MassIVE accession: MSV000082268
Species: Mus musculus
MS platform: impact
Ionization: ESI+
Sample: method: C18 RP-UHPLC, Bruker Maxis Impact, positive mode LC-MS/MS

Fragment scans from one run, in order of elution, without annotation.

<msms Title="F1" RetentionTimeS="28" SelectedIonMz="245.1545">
<MZ>72.0825 84.0458 84.0806 127.0483 129.1015 130.0494 130.1021 132.0670 155.0825 234.1488</MZ>
<I>7.3 9.2 52.1 4.6 100.0 4.6 7.1 10.2 5.5 5.2</I>
</msms>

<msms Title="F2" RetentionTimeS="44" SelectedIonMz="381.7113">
<MZ>70.0662 74.0602 83.0610 84.0474 91.0567 118.0607 119.0480 120.0799 128.0825 129.0671 129.1022 130.1030 136.0746 137.0795 147.0431 169.1321 176.1048 181.0959 182.1003 211.1187 215.1374 216.1339 239.1134 239.1483 240.0990 240.1337</MZ>
<I>3.9 3.7 3.8 3.5 6.2 3.3 11.6 18.1 10.2 5.8 46.9 6.7 100.0 13.4 11.6 5.1 7.2 12.8 4.4 3.4 15.7 3.8 6.5 10.3 3.5 14.0</I>
</msms>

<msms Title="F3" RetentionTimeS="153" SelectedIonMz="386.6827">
<MZ>70.0655 91.0534 112.0866 115.0844 116.0687 119.0483 123.0428 129.1027 136.0742 137.0786 138.0640 139.0860 147.0422 150.0537 157.0961 165.0537 166.0569 167.0885 182.0789 183.0798 184.1031 185.0932 188.0706 202.1151 209.1009 214.1298 216.1407 227.1120 228.1151 244.1387 245.1404 273.1434 275.1470 320.1656 379.2054 380.2088</MZ>
<I>9.0 4.2 4.8 6.5 1.7 6.7 9.6 1.9 76.3 6.5 5.2 2.2 7.4 3.8 7.0 17.0 2.7 1.9 9.2 1.8 2.0 13.1 2.1 3.5 15.1 1.8 2.0 100.0 12.4 54.7 7.0 2.1 5.0 2.4 27.0 4.7</I>
</msms>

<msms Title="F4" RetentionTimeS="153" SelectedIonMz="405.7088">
<MZ>84.0805 91.0539 107.0478 119.0494 120.0787 129.1011 130.0472 136.0739 137.0777 147.0430 147.0761 148.0442 181.0973 195.1133 202.0844 203.0838 217.1331 222.1224 227.1001 231.1466 239.1482 240.1334 244.1276 245.1300 257.1576 258.1582 270.1488 271.1080 292.1256 304.1650 323.1948 359.2035 369.1889 385.1851 387.1960 391.1944</MZ>
<I>4.3 8.5 2.0 14.8 8.0 21.4 7.2 100.0 9.9 16.9 13.6 2.2 7.4 2.1 3.5 2.1 2.4 5.7 8.3 2.2 9.2 10.4 39.1 9.4 2.8 3.4 2.0 3.5 2.7 3.4 3.1 4.2 4.8 2.1 5.1 2.7</I>
</msms>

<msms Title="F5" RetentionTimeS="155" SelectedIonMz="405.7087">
<MZ>84.0800 86.0958 91.0535 119.0480 120.0798 129.1010 130.0481 136.0748 137.0781 147.0437 147.0748 181.0961 202.0852 212.1255 222.1208 227.1018 230.1374 239.1475 240.1305 244.1279 245.1355 323.2018 387.2026 391.1926</MZ>
<I>4.6 5.7 5.6 12.1 13.0 17.0 13.0 100.0 7.5 12.8 15.7 7.6 4.1 4.1 4.9 7.6 4.6 11.4 8.3 38.5 2.8 2.7 2.6 5.2</I>
</msms>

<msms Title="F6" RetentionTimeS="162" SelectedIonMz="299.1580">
<MZ>70.0652 84.0438 91.0531 93.0688 98.0592 101.0697 103.0530 104.0562 112.0857 115.0852 120.0792 121.0823 131.0475 138.0640 140.0797 157.1061 166.0839 185.1012 186.0894 200.1047 217.1300 228.0990 231.1111 240.1420 245.1253 257.1693 270.1209 276.1310 286.1482 287.1474 288.1504</MZ>
<I>4.4 3.9 1.3 1.7 2.7 1.4 17.2 1.4 7.5 3.1 100.0 9.0 1.1 1.4 3.2 6.4 3.6 4.4 1.1 1.0 1.7 4.8 1.7 1.4 4.0 1.4 2.0 1.6 2.6 16.3 2.6</I>
</msms>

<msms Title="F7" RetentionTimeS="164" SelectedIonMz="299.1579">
<MZ>70.0651 84.0440 93.0688 97.0761 98.0588 103.0533 104.0563 112.0858 115.0849 120.0791 121.0823 131.0467 138.0657 140.0808 143.0789 157.1062 166.0835 185.1008 186.0891 200.1055 217.1298 228.0990 229.1044 231.1098 240.1434 245.1268 270.1206 276.1305 286.1483 287.1470 288.1519</MZ>
<I>4.3 4.1 1.8 1.2 2.3 19.7 1.5 6.5 3.4 100.0 8.0 1.3 1.4 4.1 1.1 5.7 3.5 3.7 1.1 1.1 1.8 4.1 1.0 1.5 1.1 4.3 1.6 1.1 3.3 15.1 2.2</I>
</msms>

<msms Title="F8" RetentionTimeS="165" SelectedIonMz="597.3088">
<MZ>120.0787 221.1284 227.0660 229.1515 231.1112 259.1410 268.1404 276.1266 277.1101 286.1508 287.1459 288.1463 293.1059 294.1387 304.1775 323.1909 337.2180 342.0913 415.1946 416.1894 433.2166 450.2411 451.2465 597.3063</MZ>
<I>12.4 5.0 8.8 7.8 7.4 4.0 4.1 6.7 4.4 4.8 20.1 6.5 4.6 4.3 14.1 4.3 4.3 4.4 5.2 4.7 7.4 20.4 11.5 100.0</I>
</msms>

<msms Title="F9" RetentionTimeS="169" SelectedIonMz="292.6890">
<MZ>70.0647 83.0588 84.0436 84.0792 85.0849 86.0949 101.0682 101.1086 103.0528 110.0694 115.0840 116.0702 120.0784 127.0837 129.0670 129.1008 130.1035 132.1008 138.1250 155.1253 166.0568 176.1160 181.0571 181.1336 182.1315 183.1460 197.1241 198.1218 200.1691 207.1473 210.1574 211.1453 225.1184 226.1168 228.1715 235.1197</MZ>
<I>11.9 3.1 15.0 24.3 6.6 11.6 2.9 4.1 3.0 30.3 12.5 2.5 15.3 2.7 3.4 100.0 5.1 8.5 3.3 3.0 2.7 13.0 2.8 4.0 3.0 9.0 7.1 7.5 6.1 3.5 16.8 2.8 2.4 6.6 2.7 2.7</I>
</msms>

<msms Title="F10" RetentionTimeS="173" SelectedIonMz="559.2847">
<MZ>70.0626 86.0941 104.0518 129.1008 131.1159 136.0741 181.0948 183.1468 184.1494 200.1014 201.0889 201.0989 202.1014 211.1418 218.1101 219.1145 228.1678 229.0981 230.0994 242.1461 245.1116 246.1089 324.1698 331.1935 339.1982 340.2012 342.1799 343.1852 344.1721 359.2046 411.2183 428.2481 429.2459 470.2363 471.2448 559.2829</MZ>
<I>8.1 20.6 37.0 8.7 9.7 10.1 30.1 78.0 8.8 71.9 64.6 71.6 11.5 39.2 88.7 9.5 9.2 87.3 13.3 30.9 10.9 13.4 17.4 19.6 43.6 16.3 100.0 17.0 8.7 12.3 14.3 50.2 15.1 21.7 10.2 72.6</I>
</msms>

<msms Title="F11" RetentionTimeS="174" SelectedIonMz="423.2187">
<MZ>84.0432 86.0957 91.0536 101.0702 119.0472 132.0994 136.0733 137.0771 147.0410 164.0684 181.0943 182.0968 196.1418 197.1251 198.1277 202.0829 242.1464 243.1315 244.1323 258.0722 260.1573 275.0985 292.1244</MZ>
<I>1.8 2.0 2.8 1.4 6.1 5.8 100.0 9.1 6.7 2.5 19.9 2.1 1.4 7.5 1.1 4.7 15.8 7.7 1.0 3.5 1.6 1.9 2.9</I>
</msms>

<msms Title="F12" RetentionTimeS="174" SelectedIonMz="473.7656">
<MZ>70.0647 84.0800 86.0954 91.0530 101.0689 119.0475 129.0640 129.0999 132.0996 136.0734 137.0766 146.0902 147.0416 169.1310 170.1333 181.0944 197.1252 202.0826 203.1360 239.1106 239.1468 240.0916 240.1307 254.1486 257.1210 257.1577 258.0718 268.1629 275.0985 292.1248 325.2200 351.1622 367.2046 399.2556 420.1823 465.2410</MZ>
<I>2.3 2.4 2.9 3.6 2.9 6.9 2.9 20.9 9.3 100.0 10.9 3.5 9.1 18.8 2.7 18.5 11.0 3.0 6.0 3.4 9.5 3.0 10.6 2.1 2.8 2.3 2.1 8.1 4.2 8.3 2.4 2.5 2.6 9.5 2.6 2.4</I>
</msms>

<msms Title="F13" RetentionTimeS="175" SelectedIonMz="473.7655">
<MZ>70.0649 84.0796 86.0962 91.0526 101.0695 119.0474 129.0630 129.1001 132.0995 136.0733 137.0766 146.0899 147.0416 169.1310 171.1100 181.0946 182.0976 197.1251 202.0830 203.1360 211.1171 239.1125 239.1471 240.0958 240.1289 254.1462 257.1201 258.0709 268.1628 275.0984 292.1257 293.1291 367.2061 399.2561 400.2582 465.2387</MZ>
<I>2.5 3.5 3.3 4.2 3.1 8.5 4.0 19.3 7.2 100.0 9.6 2.9 8.3 20.7 2.5 17.6 2.3 12.4 2.9 5.9 2.9 3.4 9.1 3.4 9.6 2.8 2.3 2.9 5.8 2.9 7.8 2.3 2.7 6.7 2.4 2.0</I>
</msms>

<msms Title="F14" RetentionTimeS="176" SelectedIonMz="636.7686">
<MZ>70.0653 101.0691 120.0796 141.1008 157.0943 166.0835 167.0806 169.0954 171.0739 185.0895 186.0920 189.0834 203.1003 217.0789 218.0838 233.1617 235.1035 245.1086 253.1148 254.1171 256.1254 270.1060 288.1140 312.1152 314.1377 332.1557 339.1626 350.1670 351.1692 352.1695 385.1670 421.2029 422.2034 454.1844 472.1964 619.2617</MZ>
<I>4.0 2.6 3.7 4.3 9.9 4.4 2.1 4.9 2.5 22.6 2.7 6.9 1.9 29.5 2.5 4.2 2.2 6.1 19.0 3.5 3.4 2.3 15.5 4.5 1.9 7.1 2.7 100.0 19.2 2.7 6.0 17.8 3.1 1.6 3.2 2.5</I>
</msms>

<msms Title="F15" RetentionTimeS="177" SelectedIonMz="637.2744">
<MZ>70.0645 141.1002 157.0943 166.0838 167.0796 169.0941 171.0736 185.0892 186.0920 189.0838 203.1000 217.0783 218.0819 235.1035 238.1155 242.1098 253.1146 254.1178 256.1253 270.1043 288.1148 289.1184 312.1140 314.1366 332.1552 339.1618 350.1662 351.1692 352.1712 385.1654 421.2027 422.2056 454.1863 472.1982 619.2625 637.2748</MZ>
<I>4.4 4.8 14.9 4.9 2.8 5.5 3.9 31.8 3.0 10.6 2.3 40.0 3.8 2.7 1.8 2.1 24.5 3.5 4.9 2.8 15.3 1.9 5.6 2.3 5.2 1.9 100.0 21.9 2.2 3.9 14.6 3.6 2.0 2.9 1.8 5.0</I>
</msms>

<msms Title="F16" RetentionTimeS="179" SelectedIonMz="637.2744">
<MZ>70.0650 116.0687 141.1002 157.0939 158.0973 166.0828 167.0805 169.0935 171.0734 185.0888 186.0927 189.0845 203.0988 217.0789 218.0809 235.1035 242.1054 253.1143 254.1175 256.1254 260.1216 270.1057 288.1152 312.1132 314.1411 332.1556 339.1614 350.1660 351.1691 352.1717 385.1663 421.2008 422.2083 454.1847 472.1987 637.2741</MZ>
<I>6.8 2.5 5.1 19.3 2.5 6.4 3.6 8.3 4.3 34.9 3.7 13.5 2.4 48.9 5.1 3.6 2.8 27.8 4.4 5.0 2.3 3.4 16.3 8.2 2.5 6.5 2.0 100.0 19.5 2.9 4.2 15.4 3.9 2.9 2.9 4.6</I>
</msms>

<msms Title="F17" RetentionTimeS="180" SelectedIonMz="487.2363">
<MZ>70.0649 84.0796 91.0531 101.0695 115.0848 119.0471 120.0787 129.1001 136.0733 137.0761 147.0408 165.0522 181.0941 182.0784 198.1208 202.0842 226.1147 239.1452 240.1318 245.1250 247.1025 257.1568 258.0730 258.1555 292.1247 293.1112 304.1607 310.1364 359.2017 369.1870 387.1976 390.1598 391.1630 404.2225 407.1856 408.1927</MZ>
<I>2.6 2.3 5.4 2.5 3.8 9.1 5.3 12.7 100.0 10.0 9.0 5.5 12.5 7.3 4.5 2.2 11.7 5.9 7.5 3.1 3.1 1.9 2.0 2.8 11.9 6.1 2.6 3.8 2.5 3.7 4.7 12.0 3.2 6.1 12.5 3.6</I>
</msms>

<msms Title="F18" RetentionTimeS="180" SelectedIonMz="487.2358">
<MZ>70.0647 84.0431 84.0789 91.0520 101.0687 115.0835 119.0475 120.0783 129.1000 136.0730 137.0764 147.0412 165.0517 181.0944 182.0780 198.1212 202.0821 217.1301 222.1204 226.1152 239.1468 240.1295 245.1245 247.1040 258.1571 275.0985 292.1256 293.1098 310.1346 369.1871 387.1979 390.1595 391.1643 404.2234 407.1869 408.1897</MZ>
<I>2.8 2.5 2.7 4.4 2.9 3.3 9.0 6.6 14.1 100.0 10.2 10.7 4.8 12.4 5.3 4.1 2.2 2.4 2.7 11.2 6.2 8.7 2.7 3.3 3.8 2.9 11.7 6.8 3.4 2.7 3.4 9.9 2.3 4.4 10.9 2.4</I>
</msms>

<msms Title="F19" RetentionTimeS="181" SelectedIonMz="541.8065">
<MZ>70.0643 84.0796 101.0692 105.0644 110.0693 129.0996 130.0475 147.0735 148.0770 169.1306 181.0576 181.1302 185.1612 188.1000 197.1255 198.1217 199.0682 216.0949 216.1306 223.1516 227.0992 244.1253 245.1282 251.1470 303.1252 361.1939 376.1869 411.7205 412.2475 431.2216 502.2959 512.2750 513.2712 528.2649 530.2858 531.2873</MZ>
<I>6.4 3.4 2.1 4.2 5.0 13.2 11.0 39.7 2.6 4.1 2.8 2.4 2.1 2.0 2.1 3.8 2.8 16.9 17.6 4.5 9.6 100.0 14.5 2.4 7.3 2.3 2.2 2.6 1.9 4.8 3.0 7.0 2.0 2.3 15.7 4.3</I>
</msms>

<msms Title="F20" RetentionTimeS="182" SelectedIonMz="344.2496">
<MZ>69.0688 70.0665 84.0800 86.0953 87.0986 110.0692 120.0783 129.1008 130.0621 157.1035 183.1463 185.1657 199.1774 200.1794 210.1555 211.1419 227.1687 229.1524 230.1560 231.1186 231.1663 232.1715 270.1914</MZ>
<I>3.1 2.1 3.5 100.0 4.3 2.5 1.0 2.0 2.6 1.1 1.3 2.3 34.4 2.9 1.0 1.1 3.4 7.5 1.6 1.2 11.6 1.0 1.5</I>
</msms>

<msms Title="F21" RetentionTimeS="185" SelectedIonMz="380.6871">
<MZ>70.0634 84.0425 91.0534 101.0696 103.0527 112.0845 115.0849 119.0461 120.0784 121.0814 123.0420 136.0733 137.0753 138.0644 147.0415 157.1064 165.0511 182.0777 185.0993 186.0879 217.1310 228.0979 230.1241 231.1096 240.1436 245.1242 268.1286 270.1199 285.1627 287.1459 288.1488 304.1718 305.1746 313.1568 321.1988 370.1812</MZ>
<I>2.5 2.3 5.5 2.9 6.9 5.8 4.6 7.5 100.0 10.7 6.6 41.7 2.1 2.8 4.9 7.7 12.5 5.7 6.3 2.0 2.9 4.3 2.4 4.3 3.5 9.8 2.8 2.9 2.3 62.5 10.3 23.7 5.1 4.4 7.1 2.4</I>
</msms>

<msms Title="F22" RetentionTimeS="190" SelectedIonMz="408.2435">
<MZ>70.0641 72.0801 84.0435 84.0796 86.0951 87.0988 102.0535 110.0659 119.0442 120.0789 123.0413 129.0992 130.0609 136.0727 137.0767 147.0382 157.0936 165.0523 166.0535 166.0856 169.1287 182.0786 197.1230 199.1764 200.1792 215.1340 226.1070 227.1727 228.1768 262.1086 295.1604 296.1632 299.0869 326.1397 349.1357 394.1601</MZ>
<I>1.9 1.7 1.9 4.6 100.0 9.2 2.0 1.7 2.0 6.0 3.5 4.9 2.2 28.6 4.3 2.3 1.6 17.9 2.7 1.9 3.8 21.8 2.7 57.8 5.9 2.4 1.6 4.5 1.8 2.1 13.6 3.2 1.8 1.6 1.9 2.8</I>
</msms>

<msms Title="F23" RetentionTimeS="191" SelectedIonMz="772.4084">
<MZ>129.1000 132.0743 136.0721 181.0952 216.0925 226.0781 229.1119 241.0739 243.1040 244.0888 244.1089 253.1162 270.1742 271.1383 292.1241 342.1718 355.1155 367.1887 371.1870 372.1464 373.1296 384.2194 389.2007 401.2455 467.2625 468.2001 486.2100 495.2476 503.2346 512.2728 520.2296 602.3005 624.2873 641.3156 642.3105 772.4064</MZ>
<I>8.4 10.4 32.0 19.9 8.0 14.7 8.0 8.5 40.9 11.7 11.7 18.0 14.9 10.8 33.2 12.2 10.9 8.3 17.0 21.8 8.5 24.5 10.8 8.0 10.0 12.3 19.3 18.3 15.3 22.8 13.9 9.8 9.9 22.6 15.8 100.0</I>
</msms>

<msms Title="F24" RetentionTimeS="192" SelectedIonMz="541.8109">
<MZ>84.0431 86.0943 101.0694 120.0780 129.1001 130.0470 136.0727 141.0633 141.0977 147.0730 157.0952 158.0911 159.0771 166.0833 167.0821 185.0883 187.0838 212.0982 217.0806 226.1154 227.0995 242.1474 247.1034 253.1146 260.1550 264.1295 269.1194 272.1714 287.1297 300.1672 327.2070 350.1632 351.1684 380.1390 427.2477 490.1831</MZ>
<I>27.2 36.4 64.5 80.6 24.8 88.3 75.0 64.8 16.7 100.0 46.4 28.2 25.8 85.4 22.2 51.8 19.2 18.1 19.2 43.7 38.7 23.0 36.6 49.9 31.5 27.3 48.0 61.7 20.9 16.7 24.3 95.3 18.9 24.3 23.7 19.1</I>
</msms>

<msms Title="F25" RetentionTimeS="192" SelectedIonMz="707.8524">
<MZ>70.0647 129.1017 130.0472 136.0736 143.1144 147.0730 171.1089 183.1452 199.1047 211.1410 213.1194 227.0970 233.1242 234.1271 244.1253 261.1189 268.1558 298.1697 299.2024 326.1657 357.2068 363.1647 397.2373 443.1703 480.2126 491.2393 492.2439 492.7379 493.2404 493.7291 496.3047 622.7994 623.3011 623.7993 624.2990 628.2787</MZ>
<I>12.2 8.7 12.4 18.0 50.7 31.8 16.9 12.7 14.7 9.5 13.4 31.6 100.0 16.9 13.1 36.4 10.4 18.4 9.6 25.0 23.9 10.2 25.5 11.5 9.8 30.1 9.6 23.5 15.7 9.6 22.7 68.2 53.4 16.3 11.5 9.0</I>
</msms>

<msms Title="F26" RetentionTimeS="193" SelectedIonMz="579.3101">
<MZ>70.0645 110.0680 116.0687 120.0798 129.1008 136.0737 138.0625 155.0774 166.0803 169.1300 175.1133 178.1316 181.0921 183.1444 184.1505 197.1243 211.1397 212.1423 223.1507 224.1502 229.1489 251.1448 252.1520 292.1214 326.2048 327.2087 339.1921 340.1983 348.1715 411.2308 428.2553 461.2802 542.3379 576.3052 576.3443 577.3364</MZ>
<I>10.5 27.5 16.8 11.9 14.2 95.9 12.1 9.1 12.6 15.0 8.9 14.1 38.8 61.9 17.2 10.9 78.5 14.5 100.0 15.5 14.8 81.5 10.7 17.4 36.5 10.2 9.6 19.1 13.5 15.3 10.9 15.9 7.8 7.9 16.9 10.5</I>
</msms>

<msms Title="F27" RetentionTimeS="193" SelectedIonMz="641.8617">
<MZ>70.0646 86.0950 101.0688 129.0995 130.0471 147.0734 148.0766 169.1306 173.1252 174.1281 197.1241 198.1208 201.1198 216.0945 216.1301 227.0983 244.1249 245.1279 246.1293 285.1153 288.1513 303.1248 305.1767 344.1877 398.1961 416.2072 431.2182 440.2434 470.7703 485.2285 503.2380 512.2737 530.2839 537.3680 624.3990 631.3300</MZ>
<I>2.8 1.4 1.2 2.8 4.5 23.0 1.5 1.8 14.1 1.7 1.1 1.4 7.8 5.0 3.6 6.6 100.0 12.9 1.4 1.0 1.6 3.0 1.3 1.1 2.1 2.2 1.4 2.1 1.1 1.4 3.3 1.1 1.9 1.3 1.3 2.8</I>
</msms>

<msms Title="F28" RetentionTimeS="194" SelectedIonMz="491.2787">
<MZ>70.0647 136.0730 137.0760 183.1458 229.1506 230.1538 231.1561 235.1401 236.1430 263.1343</MZ>
<I>7.9 40.9 4.2 2.4 100.0 14.8 1.3 15.6 2.8 1.9</I>
</msms>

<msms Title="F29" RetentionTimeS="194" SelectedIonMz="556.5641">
<MZ>70.0642 84.0790 86.0949 115.0843 129.0994 136.0727 169.1311 173.1256 174.1260 175.1160 197.1244 198.1192 201.1202 216.0940 216.1301 226.1143 227.1173 227.1702 233.1240 239.1427 240.1302 243.1386 261.1157 286.1450 303.1237 311.1671 354.2068 356.1870 366.1726 383.1959 384.2012 400.2230 401.2235 425.2427 503.2416 530.2839</MZ>
<I>14.8 10.0 21.4 15.8 47.4 13.7 15.5 100.0 8.1 21.2 13.7 29.2 31.1 17.4 20.0 34.2 11.1 10.0 12.6 11.0 15.5 10.6 10.5 11.3 10.1 8.5 14.6 10.8 12.3 35.9 14.2 40.9 10.8 16.4 9.2 7.9</I>
</msms>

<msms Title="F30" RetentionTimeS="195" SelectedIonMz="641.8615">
<MZ>70.0645 84.0802 86.0949 129.1001 130.0472 147.0733 148.0765 169.1304 173.1253 174.1286 197.1242 198.1202 201.1193 216.0948 216.1308 227.0984 244.1248 245.1271 246.1297 270.1418 285.1155 288.1487 303.1247 305.1771 344.1879 398.1969 416.2058 431.2185 440.2434 470.7681 485.2286 503.2379 530.2821 537.3638 624.3967 631.3290</MZ>
<I>3.3 1.1 1.6 3.2 4.8 24.5 1.9 1.8 14.8 1.3 1.1 1.5 7.1 4.9 4.5 7.9 100.0 12.5 1.4 1.2 1.6 2.3 2.5 1.1 1.6 2.5 2.6 1.9 2.1 1.1 1.9 3.4 1.9 1.1 1.3 2.8</I>
</msms>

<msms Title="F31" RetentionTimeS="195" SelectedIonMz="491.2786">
<MZ>70.0644 72.0804 120.0796 129.0996 136.0727 137.0773 183.1456 187.1025 190.1185 199.1014 217.1301 227.0990 229.1504 230.1537 235.1395 236.1429 245.1241 263.1327 344.1786</MZ>
<I>10.0 1.1 1.2 1.7 42.3 4.6 3.5 1.1 1.2 2.4 1.2 2.8 100.0 15.3 16.0 2.9 1.4 1.8 2.5</I>
</msms>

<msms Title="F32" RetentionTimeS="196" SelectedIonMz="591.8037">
<MZ>70.0645 120.0782 136.0725 166.0831 167.0863 169.1302 170.1332 181.0938 182.0972 187.1038 197.1248 198.1282 199.1039 199.1295 209.0878 210.0912 227.0977 229.1132 233.1235 261.1193 263.1341 264.1374 265.1398 298.1706 308.1548 326.1653 327.1686 328.1696 374.1647 375.1680 392.1748 393.1780 423.2183 588.2930 589.2964 590.2987</MZ>
<I>12.1 8.9 2.0 28.8 7.7 100.0 20.8 20.0 4.4 2.2 69.6 17.7 4.3 2.1 22.8 5.5 2.8 3.2 3.0 2.4 89.6 38.9 4.8 3.7 2.9 44.7 24.7 4.3 7.9 5.6 6.9 5.8 2.0 8.1 19.1 4.6</I>
</msms>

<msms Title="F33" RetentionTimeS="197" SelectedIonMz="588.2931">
<MZ>70.0645 102.0535 120.0785 166.0830 167.0859 169.1303 170.1334 181.0935 182.0964 197.1248 198.1279 199.1040 201.1198 209.0881 210.0913 217.1300 227.0987 229.1142 263.1343 264.1375 265.1401 298.1713 308.1553 326.1656 327.1683 328.1685 356.1539 374.1646 375.1686 392.1751 393.1782 423.2160 570.2835 588.2927</MZ>
<I>10.2 1.2 7.9 29.7 2.9 93.7 9.9 18.1 2.1 70.8 8.5 3.5 1.7 23.6 2.8 1.1 2.6 3.3 100.0 18.2 1.6 4.1 2.9 56.9 10.4 1.4 1.5 10.2 2.2 9.3 2.4 3.0 1.2 21.8</I>
</msms>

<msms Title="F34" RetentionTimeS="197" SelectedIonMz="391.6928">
<MZ>70.0646 84.0788 86.0963 103.0498 104.0511 110.0707 115.0836 119.0464 120.0784 123.0377 129.0995 130.0615 130.1016 136.0730 147.0401 147.1106 149.0197 155.1121 165.0511 175.0853 181.0952 181.1317 182.0761 200.0658 217.0924 217.1302 218.1296 226.1502 227.1523 234.1164 244.1599 245.1222 293.1417 300.1650 310.1693 311.1717</MZ>
<I>14.9 13.8 4.8 2.9 22.8 4.0 3.8 4.9 55.5 3.5 100.0 5.8 10.4 21.3 3.0 4.1 3.6 5.5 9.6 9.2 3.1 3.2 6.2 3.3 3.3 32.0 3.6 48.6 10.5 5.8 9.0 7.9 8.6 4.6 31.9 4.1</I>
</msms>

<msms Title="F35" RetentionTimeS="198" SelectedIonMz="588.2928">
<MZ>70.0643 72.0805 84.0429 102.0532 110.0694 120.0782 129.0984 166.0830 167.0868 169.1300 170.1327 181.0935 182.0957 197.1245 198.1271 199.1028 201.1211 209.0873 210.0916 217.1283 227.0982 229.1142 263.1341 264.1365 265.1392 298.1692 308.1556 326.1650 327.1662 328.1705 374.1647 375.1670 392.1731 393.1785 423.2147 588.2928</MZ>
<I>12.5 1.3 1.1 1.1 1.4 8.9 2.0 29.7 4.0 94.5 11.1 17.8 2.0 73.2 9.8 4.6 1.6 22.9 2.4 1.6 2.5 3.8 100.0 15.4 1.8 3.3 2.5 55.3 10.0 1.4 10.0 1.9 8.4 1.9 2.1 19.4</I>
</msms>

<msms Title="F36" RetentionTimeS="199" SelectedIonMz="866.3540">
<MZ>136.0724 137.0756 157.0929 185.0889 187.0689 188.0667 205.0928 224.0995 242.1080 243.1082 259.1335 261.1168 276.1284 285.1507 313.1452 314.1480 331.1598 333.1471 350.1301 360.1489 420.1783 428.1649 430.1658 447.1797 471.2232 499.2126 517.2308 518.2339 519.2355 591.2314 634.2719 662.2669 663.2687 680.2945 681.2950 866.3519</MZ>
<I>18.6 2.0 2.1 5.5 2.7 1.9 7.8 7.6 12.8 2.0 3.4 2.0 2.7 9.6 35.4 4.7 2.1 3.4 8.3 2.5 3.4 2.9 2.3 2.8 2.7 5.1 100.0 32.5 4.1 3.4 4.3 14.3 6.1 9.4 4.3 12.8</I>
</msms>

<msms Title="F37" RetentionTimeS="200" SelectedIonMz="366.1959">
<MZ>60.0445 84.0791 86.0953 87.0536 87.0967 103.0521 120.0781 121.0798 128.1038 129.1035 136.0755 156.0990 166.0825 173.1249 174.1286 175.1293 201.1205 279.1655</MZ>
<I>1.9 1.1 25.9 3.2 1.7 1.5 24.1 2.7 13.5 2.6 1.3 1.1 9.5 100.0 8.6 1.2 3.7 2.6</I>
</msms>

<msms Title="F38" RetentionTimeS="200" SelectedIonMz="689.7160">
<MZ>70.0643 86.0952 129.0990 130.0468 147.0735 169.1300 173.1255 174.1285 197.1254 198.1211 201.1192 216.0934 216.1305 226.1135 227.0983 233.1246 244.1240 245.1277 261.1194 354.2072 356.1861 398.1972 416.2065 425.2429 431.2173 470.7686 471.2710 503.2339 504.2365 514.2743 514.7783 524.3080 525.3144 621.3601 631.3316 643.3665</MZ>
<I>4.0 4.1 9.7 3.9 24.5 4.6 22.7 3.1 3.8 3.6 11.8 4.3 4.8 13.0 7.4 4.3 100.0 12.9 3.2 11.2 3.2 3.1 2.9 11.1 3.4 5.5 2.9 4.3 6.6 5.6 3.1 11.0 3.6 4.7 4.3 3.7</I>
</msms>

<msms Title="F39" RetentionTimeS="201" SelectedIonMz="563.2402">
<MZ>70.0645 84.0796 86.0941 110.0689 120.0787 121.0804 129.0987 132.0956 136.0729 137.0740 143.1141 165.0516 173.1246 182.0779 183.1451 199.1025 207.1068 208.1113 235.1054 279.1251 283.1367 300.1834 329.1441 330.1458</MZ>
<I>4.5 4.8 6.3 4.6 100.0 10.9 17.8 4.6 84.6 5.9 5.2 7.1 8.9 6.6 18.8 5.4 58.5 11.0 24.0 8.4 7.0 6.4 30.0 7.4</I>
</msms>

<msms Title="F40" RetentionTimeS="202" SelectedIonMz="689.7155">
<MZ>86.0954 101.0687 120.0792 129.0980 130.0469 136.0737 147.0721 159.0899 173.1251 199.1789 201.1189 216.0935 216.1273 226.1121 227.1692 228.1284 242.1441 244.1251 245.1269 287.1452 288.1483 298.1095 315.1322 316.1224 333.1503 354.2088 355.2228 356.2201 425.2400 443.1952 444.1897 461.2110 514.7716 524.3159 541.3038 687.3799</MZ>
<I>20.2 24.0 8.4 13.1 15.4 12.8 31.0 13.3 36.1 18.2 14.9 10.0 9.3 10.2 18.0 8.9 7.7 100.0 15.7 11.2 11.0 8.6 10.7 20.4 30.3 19.2 27.8 7.7 21.1 12.9 15.7 12.6 7.9 12.8 8.9 18.6</I>
</msms>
